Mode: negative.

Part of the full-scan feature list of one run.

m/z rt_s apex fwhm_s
247.940 8 2.4e1 11
306.786 16 2.5e1 10
304.787 21 3.0e1 22
248.944 23 3.8e1 36
305.789 28 2.6e1 13
307.793 28 2.3e1 10
250.946 30 3.6e1 26
302.788 34 2.2e1 11
246.939 35 3.2e1 29
161.896 39 4.6e1 28
158.895 39 3.7e1 29
662.840 43 5.1e2 4
516.903 43 4.8e2 4
792.798 43 4.4e2 4
776.820 43 3.2e2 4
922.760 43 3.1e2 4
646.862 43 2.8e2 4
906.781 43 2.3e2 4
938.737 43 2.1e2 4
1052.719 43 1.9e2 4
924.757 43 1.6e2 4
1296.659 43 1.2e2 4
630.884 43 1.1e2 4
1298.652 43 1.0e2 4
910.773 43 8.3e1 4
682.810 43 6.8e1 4
272.959 44 1.2e3 4
288.936 44 1.0e3 5
532.878 44 9.0e2 4
548.858 44 8.8e2 4
418.897 44 8.3e2 5
402.919 44 8.2e2 4
304.916 44 7.4e2 5
678.816 44 5.7e2 4
434.877 44 5.4e2 5
274.960 44 5.0e2 4
273.964 44 4.9e2 5
564.835 44 4.3e2 4
808.776 44 4.2e2 4
518.901 44 3.1e2 4
1021.761 44 9.5e1 4
1039.738 44 8.1e1 4
306.921 44 5.9e1 4
1084.687 44 4.1e1 4
146.961 45 1.8e2 5
158.979 46 5.5e2 5
333.063 48 2.8e2 5
162.939 50 2.0e3 3
245.046 51 1.0e2 8
197.916 52 1.8e2 4
535.039 54 4.8e1 8
195.054 55 5.3e2 4
261.077 55 1.2e2 6
536.169 56 5.1e3 3
769.186 56 1.3e3 4
439.085 56 7.1e2 6
565.053 56 2.8e2 10
341.110 57 9.3e2 3
404.108 57 5.2e2 6
424.029 57 3.9e2 3
655.041 57 2.1e2 3
698.224 57 2.0e2 3
179.059 57 1.3e2 3
386.078 57 8.0e1 4
133.013 59 5.7e2 10
115.004 59 2.3e2 10
337.082 59 1.6e2 3
366.029 59 5.3e1 5
360.716 59 4.3e1 12
251.932 61 2.0e1 8
145.014 62 2.0e1 16
213.910 64 2.8e1 9
210.911 65 2.6e1 11
424.023 66 4.1e1 6
214.907 66 3.0e1 10
215.906 66 2.4e1 6
210.906 66 2.1e1 8
913.058 71 9.1e1 11
243.902 71 3.1e1 14
538.993 71 2.5e1 7
522.011 71 1.9e1 4
911.056 72 1.7e2 11
571.975 72 8.1e1 14
589.945 72 3.0e1 8
591.927 72 2.2e1 13
436.039 73 2.6e3 18
210.047 73 1.4e2 5
563.935 73 3.9e1 6
161.893 73 2.8e1 8
439.051 74 1.3e2 6
685.052 74 1.1e2 4
338.966 74 7.8e1 5
106.982 74 6.3e1 4
423.034 77 4.7e2 5
424.028 77 4.4e2 4
897.036 77 1.2e2 7
644.186 77 4.1e1 10
437.052 78 6.7e2 18
422.030 78 6.1e2 9
520.012 78 5.5e1 14
